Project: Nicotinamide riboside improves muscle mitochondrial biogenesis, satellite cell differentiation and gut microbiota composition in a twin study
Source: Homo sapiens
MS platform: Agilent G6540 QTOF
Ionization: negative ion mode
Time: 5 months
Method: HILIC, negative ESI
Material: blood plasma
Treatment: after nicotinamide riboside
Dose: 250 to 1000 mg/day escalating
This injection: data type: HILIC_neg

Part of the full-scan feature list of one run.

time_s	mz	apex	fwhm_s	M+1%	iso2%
203	534.997	1.1e3	30	-	-
203	600.998	1.1e3	20	-	-
203	412.996	1.1e3	21	-	-
203	540.992	1.1e3	13	-	-
203	360.990	1.0e3	7	-	-
203	544.996	1.0e3	13	-	-
203	516.994	1.0e3	5	-	-
203	496.991	1.0e3	3	-	-
203	302.990	1.0e3	10	-	-
203	556.492	1.0e3	11	100	-
203	530.998	9.7e2	4	-	-
203	564.995	9.5e2	6	-	-
203	260.761	9.5e2	12	-	-
203	664.999	9.4e2	23	-	-
203	442.995	9.2e2	10	-	-
203	482.560	9.1e2	12	-	-
203	372.998	8.7e2	6	-	-
203	594.995	8.7e2	12	-	-
203	719.008	8.6e2	7	-	-
203	1008.074	8.6e2	12	-	-
203	698.999	8.5e2	6	-	-
203	518.994	8.4e2	11	-	-
203	558.992	8.4e2	15	-	-
203	624.994	8.2e2	6	-	-
203	448.995	1.2e3	5	-	-
203	367.000	1.2e3	4	-	-
203	318.990	1.2e3	7	-	-
203	388.995	1.2e3	27	-	-
203	368.994	1.2e3	4	-	-
203	499.000	1.2e3	15	-	-
203	324.994	1.1e3	21	-	-
203	626.994	1.1e3	4	-	-
203	548.996	1.1e3	13	-	-
203	354.986	1.1e3	4	-	-
203	334.694	1.0e3	15	-	-
203	476.991	9.9e2	11	-	-
203	402.990	9.9e2	12	-	-
203	538.999	9.6e2	7	-	-
203	228.992	9.5e2	28	-	-
203	399.000	9.1e2	16	-	-
203	406.629	9.0e2	7	-	-
203	436.989	8.9e2	4	-	-
203	729.000	8.9e2	3	-	-
203	492.997	8.5e2	6	-	-
203	679.005	8.2e2	25	-	-
203	520.991	7.9e2	9	-	-
204	500.994	1.2e3	9	-	-
204	472.995	1.2e3	6	-	-
204	346.995	1.2e3	9	-	-
204	504.999	1.1e3	21	-	-
204	532.996	1.1e3	19	-	-
204	611.001	1.1e3	18	-	-
204	464.996	1.1e3	23	-	-
204	524.996	9.9e2	8	-	-
204	460.998	9.8e2	46	-	-
204	449.002	9.7e2	15	-	-
204	755.003	8.8e2	43	-	-
204	617.003	8.2e2	6	-	-
204	692.996	8.1e2	18	-	-
204	438.999	1.1e3	12	-	-
204	553.000	1.1e3	24	-	-
204	566.999	1.0e3	11	-	-
204	485.002	9.9e2	6	-	-
204	486.995	9.8e2	6	-	-
204	424.992	9.8e2	7	-	-
204	669.005	9.5e2	17	-	-
204	671.001	9.5e2	28	-	-
204	274.995	9.4e2	11	-	-
204	767.001	9.4e2	7	-	-
204	730.995	9.3e2	8	-	-
204	290.989	9.3e2	8	-	-
204	632.994	9.3e2	9	-	-
204	765.004	8.9e2	29	-	-
204	512.993	8.8e2	11	-	-
204	650.995	8.5e2	6	-	-
204	404.991	8.4e2	6	-	-
204	408.626	8.3e2	7	-	-
204	270.986	8.2e2	5	-	-
204	593.002	8.1e2	24	-	-
204	761.003	8.1e2	28	-	-
205	508.994	1.2e3	60	-	-
205	300.993	1.2e3	17	-	-
205	605.005	1.2e3	9	-	-
205	634.998	1.1e3	15	-	-
205	406.996	1.1e3	9	-	-
205	446.996	1.1e3	37	-	-
205	434.992	1.0e3	4	-	-
205	436.995	1.0e3	35	-	-
205	494.997	1.0e3	13	-	-
205	252.991	9.8e2	17	-	-
205	416.993	9.6e2	7	-	-
205	713.004	9.6e2	7	-	-
205	619.003	9.5e2	10	-	-
205	645.003	9.5e2	27	-	-
205	684.999	9.4e2	29	-	-
205	526.994	9.0e2	9	-	-
205	599.003	8.7e2	11	-	-
205	751.009	8.4e2	20	-	-
205	579.000	8.2e2	32	-	-
205	943.014	8.0e2	11	-	-
205	568.995	7.9e2	6	-	-
206	452.995	1.1e3	18	-	-
206	366.994	1.1e3	18	-	-
206	717.006	1.1e3	11	-	-
206	569.003	1.0e3	7	-	-
206	402.997	1.0e3	12	-	-
206	613.003	9.7e2	11	-	-
206	482.998	9.6e2	18	-	-
206	515.003	9.6e2	6	-	-
206	555.000	9.4e2	10	-	-
206	592.990	9.1e2	7	-	-
206	392.989	9.0e2	9	-	-
206	659.002	8.6e2	34	-	-
206	160.842	8.3e2	17	-	-
206	830.994	7.9e2	6	-	-
206	530.998	1.2e3	21	-	-
206	332.997	1.0e3	55	-	-
206	562.998	1.0e3	37	-	-
206	675.003	9.9e2	21	-	-
206	608.999	9.8e2	28	-	-
206	433.000	9.6e2	10	-	-
206	576.996	9.5e2	7	-	-
206	463.000	9.5e2	15	-	-
206	528.996	9.2e2	14	-	-
206	687.000	9.0e2	14	-	-
206	262.995	8.8e2	13	-	-
206	783.005	8.7e2	23	-	-
206	738.998	8.7e2	22	-	-
206	666.998	8.1e2	25	-	-
206	827.004	8.0e2	21	-	-
207	342.987	1.1e3	15	-	-
207	697.006	1.1e3	9	-	-
207	542.994	1.1e3	6	-	-
207	474.995	9.7e2	26	-	-
207	516.999	9.4e2	18	-	-
207	590.999	8.8e2	31	-	-
208	285.000	1.1e3	7	-	-
208	733.007	1.1e3	14	-	-
208	396.992	1.1e3	9	-	-
208	596.995	1.0e3	6	-	-
208	561.001	9.8e2	13	-	-
208	444.992	9.4e2	23	-	-
208	656.995	9.0e2	14	-	-
208	434.997	8.8e2	4	-	-
208	661.004	8.3e2	15	-	-
208	256.989	8.2e2	15	-	-
208	791.003	8.0e2	26	-	-
208	527.000	1.1e3	4	-	-
208	647.003	9.6e2	9	-	-
208	487.001	9.4e2	4	-	-
208	628.999	9.2e2	12	-	-
208	745.003	8.4e2	16	-	-
208	511.002	8.4e2	4	-	-
208	753.009	8.0e2	9	-	-
209	550.996	1.0e3	12	-	-
209	352.990	9.6e2	10	-	-
209	302.994	9.2e2	6	-	-
209	236.979	9.1e2	7	-	-
209	743.003	8.7e2	9	-	-
209	392.995	1.1e3	6	-	-
209	368.988	1.0e3	9	-	-
209	426.995	9.7e2	7	-	-
209	677.001	8.8e2	15	-	-
209	651.001	8.0e2	15	-	-
209	770.996	7.8e2	10	-	-
210	522.992	1.1e3	7	-	-
210	630.999	1.0e3	49	-	-
210	396.996	1.0e3	7	-	-
210	575.000	8.9e2	18	-	-
210	699.001	8.3e2	13	-	-
211	246.999	1.1e3	9	-	-
211	519.001	1.1e3	24	-	-
211	488.992	1.0e3	14	-	-
211	416.997	1.0e3	10	-	-
211	318.993	1.0e3	5	-	-
211	424.993	9.7e2	6	-	-
211	512.995	9.0e2	5	-	-
211	484.994	9.8e2	4	-	-
211	450.989	9.4e2	5	-	-
211	767.008	9.0e2	4	-	-
211	602.998	8.4e2	24	-	-
211	727.011	8.0e2	6	-	-
211	524.990	7.9e2	7	-	-
212	354.990	1.1e3	10	-	-
212	250.991	1.1e3	5	-	-
212	486.992	1.1e3	6	-	-
212	597.001	1.0e3	23	-	-
212	613.000	1.0e3	27	-	-
212	631.006	9.1e2	8	-	-
212	691.001	9.1e2	25	-	-
212	660.995	8.6e2	18	-	-
212	381.000	7.9e2	2	-	-
213	448.997	1.2e3	25	-	-
213	482.992	1.0e3	5	-	-
213	495.005	9.7e2	7	-	-
213	438.991	9.4e2	6	-	-
213	554.997	9.3e2	6	-	-
213	292.991	8.4e2	16	-	-
214	280.986	1.1e3	7	-	-
214	588.996	1.0e3	51	-	-
214	742.999	8.1e2	7	-	-
214	468.991	9.6e2	4	-	-
214	551.000	8.8e2	6	-	-
214	312.991	8.6e2	17	-	-
214	871.009	8.1e2	53	-	-
215	428.998	1.1e3	22	-	-
215	637.001	1.0e3	45	-	-
215	648.998	9.2e2	24	-	-
215	702.999	8.3e2	9	-	-
215	480.995	1.0e3	21	-	-
215	492.996	9.4e2	12	-	-
215	717.000	9.2e2	19	-	-
215	697.001	8.7e2	23	-	-
215	792.998	8.3e2	9	-	-
215	825.004	7.8e2	46	-	-
215	841.004	7.7e2	23	-	-
216	392.989	9.3e2	9	-	-
217	454.995	1.1e3	42	-	-
217	564.999	1.1e3	50	-	-
217	510.993	9.0e2	12	-	-
217	638.990	9.0e2	21	-	-
217	538.994	8.7e2	11	-	-
217	316.995	8.7e2	13	-	-
217	821.010	8.2e2	21	-	-
217	795.008	8.1e2	7	-	-
217	530.988	8.1e2	7	-	-
217	342.993	8.0e2	13	-	-
217	594.991	8.0e2	15	-	-
217	119.036	7.9e2	31	-	-
217	570.998	1.1e3	25	-	-
217	677.004	9.5e2	7	-	-
217	629.002	9.2e2	13	-	-
217	498.995	9.1e2	13	-	-
217	683.003	8.7e2	37	-	-
217	923.013	8.2e2	20	-	-
217	274.996	8.2e2	7	-	-
218	546.998	1.2e3	23	-	-
218	368.995	1.1e3	4	-	-
218	598.996	1.0e3	17	-	-
218	300.996	9.9e2	7	-	-
218	624.999	9.2e2	21	-	-
218	528.996	8.2e2	6	-	-
219	400.994	1.1e3	20	-	-
219	655.002	1.1e3	24	-	-
219	344.987	1.1e3	18	-	-
219	394.991	1.0e3	7	-	-
219	727.003	1.0e3	34	-	-
219	472.992	1.0e3	6	-	-
219	494.990	9.3e2	20	-	-
219	693.008	1.1e3	8	-	-
219	348.993	1.0e3	13	-	-
219	555.003	8.9e2	12	-	-
219	705.003	8.9e2	24	-	-
219	502.994	8.5e2	5	-	-
219	712.989	7.9e2	4	-	-
220	242.988	9.6e2	12	-	-
220	334.996	9.1e2	3	-	-
220	396.990	8.9e2	11	-	-
220	540.997	1.2e3	37	-	-
220	488.998	1.1e3	15	-	-
220	506.996	1.1e3	57	-	-
220	342.987	1.1e3	4	-	-
220	518.993	9.9e2	21	-	-
220	320.994	9.1e2	6	-	-
220	352.997	8.6e2	7	-	-
220	721.000	8.3e2	48	-	-
221	378.995	1.1e3	26	-	-
221	338.999	1.1e3	9	-	-
221	595.000	9.3e2	7	-	-
221	302.989	9.0e2	4	-	-
221	707.000	8.8e2	25	-	-
221	220.985	8.8e2	9	-	-
221	481.003	8.7e2	8	-	-
222	373.000	9.5e2	13	-	-
222	643.001	8.9e2	30	-	-
222	733.005	8.0e2	2	-	-
222	410.996	8.0e2	4	-	-
222	729.005	1.1e3	22	-	-
222	787.009	1.0e3	18	-	-
222	482.998	1.0e3	26	-	-
222	510.997	9.2e2	17	-	-
222	364.996	8.0e2	5	-	-
223	526.997	1.1e3	25	-	-
223	258.998	9.3e2	7	-	-
223	310.993	9.0e2	8	-	-
223	558.993	9.0e2	6	-	-
223	307.001	8.7e2	7	-	-
223	550.997	8.3e2	12	-	-
223	426.995	9.0e2	20	-	-
223	254.991	8.2e2	7	-	-
223	352.989	8.0e2	4	-	-
224	379.001	9.8e2	6	-	-
224	322.994	9.6e2	26	-	-
224	576.995	9.3e2	19	-	-
224	334.990	9.2e2	8	-	-
224	687.003	8.8e2	29	-	-
225	500.994	1.1e3	28	-	-
225	467.000	9.9e2	17	-	-
225	668.998	9.6e2	14	-	-
225	695.004	8.4e2	8	-	-
225	728.998	8.0e2	13	-	-
225	602.990	7.9e2	4	-	-
225	450.995	1.1e3	14	-	-
225	412.997	9.0e2	32	-	-
225	346.996	8.9e2	10	-	-
225	699.009	8.2e2	8	-	-
226	338.994	1.0e3	9	-	-
226	626.999	9.9e2	37	-	-
226	342.992	8.4e2	7	-	-
226	661.005	8.0e2	20	-	-
226	747.002	8.0e2	15	-	-
226	677.005	1.1e3	19	-	-
226	584.999	1.0e3	37	-	-
226	575.001	9.4e2	9	-	-
226	653.002	9.2e2	28	-	-
226	618.993	8.3e2	6	-	-
226	524.994	8.2e2	13	-	-
227	314.994	1.2e3	18	-	-
227	468.993	1.1e3	16	-	-
227	548.997	9.4e2	28	-	-
227	474.993	9.1e2	19	-	-
227	416.994	8.3e2	10	-	-
227	707.007	7.8e2	6	-	-
227	320.999	7.7e2	10	-	-
228	641.001	9.7e2	34	-	-
228	180.990	1.1e3	35	-	-
228	274.993	1.0e3	18	-	-
228	617.001	1.0e3	21	-	-
228	492.994	9.2e2	21	-	-
228	691.007	8.9e2	22	-	-
228	256.989	8.0e2	4	-	-
228	316.989	7.9e2	6	-	-
229	218.991	1.1e3	7	-	-
229	262.993	1.1e3	22	-	-
229	402.999	1.0e3	7	-	-
229	498.999	1.0e3	24	-	-
229	324.996	8.6e2	9	-	-
229	715.012	8.5e2	4	-	-
229	845.004	7.8e2	53	-	-
230	581.000	1.1e3	26	-	-
230	502.997	1.1e3	55	-	-
230	512.997	9.9e2	20	-	-
230	250.995	9.5e2	7	-	-
230	802.997	8.8e2	13	-	-
230	392.990	1.1e3	9	-	-
230	514.999	1.0e3	64	-	-
230	414.996	9.9e2	43	-	-
230	346.993	8.3e2	5	-	-
230	306.999	8.0e2	7	-	-
231	340.999	1.2e3	39	-	-
231	394.984	1.1e3	17	-	-
231	452.996	1.0e3	12	-	-
231	769.003	9.5e2	38	-	-
231	608.993	8.2e2	6	-	-
231	590.992	8.0e2	12	-	-
231	226.994	1.1e3	19	-	-
231	488.992	9.7e2	17	-	-
231	665.001	9.7e2	11	-	-
231	593.001	8.6e2	19	-	-
231	304.990	8.3e2	7	-	-
232	368.989	1.2e3	31	-	-
232	525.000	9.3e2	15	-	-
232	731.004	8.6e2	23	-	-
232	638.999	8.1e2	4	-	-
232	206.992	8.1e2	4	-	-
233	354.994	1.1e3	21	-	-
233	497.000	1.0e3	31	-	-
233	484.993	9.1e2	9	-	-
233	634.992	9.1e2	6	-	-
233	444.994	8.7e2	3	-	-
233	763.003	8.6e2	37	-	-
233	170.944	8.1e2	39	-	-
233	296.995	1.2e3	40	-	-
233	462.996	1.1e3	7	-	-
233	566.996	1.0e3	28	-	-
233	487.000	9.4e2	4	-	-
233	578.999	8.3e2	7	-	-
233	831.002	8.2e2	30	-	-
234	646.999	1.1e3	26	-	-
234	370.996	1.1e3	29	-	-
234	438.996	1.0e3	12	-	-
234	602.997	1.1e3	21	-	-
234	478.996	1.1e3	38	-	-
234	638.992	8.9e2	7	-	-
234	424.998	8.5e2	8	-	-
235	344.987	1.1e3	9	-	-
235	464.999	1.0e3	35	-	-
235	426.985	1.0e3	11	-	-
235	667.003	9.5e2	13	-	-
235	494.995	8.0e2	8	-	-
236	516.995	1.1e3	7	-	-
236	436.990	1.1e3	7	-	-
236	306.995	9.0e2	4	-	-
236	322.993	8.9e2	9	-	-
236	500.989	8.9e2	6	-	-
236	534.994	8.8e2	15	-	-
236	400.999	8.5e2	6	-	-
236	374.995	1.0e3	9	-	-
236	346.996	9.8e2	41	-	-
236	737.001	8.5e2	68	-	-
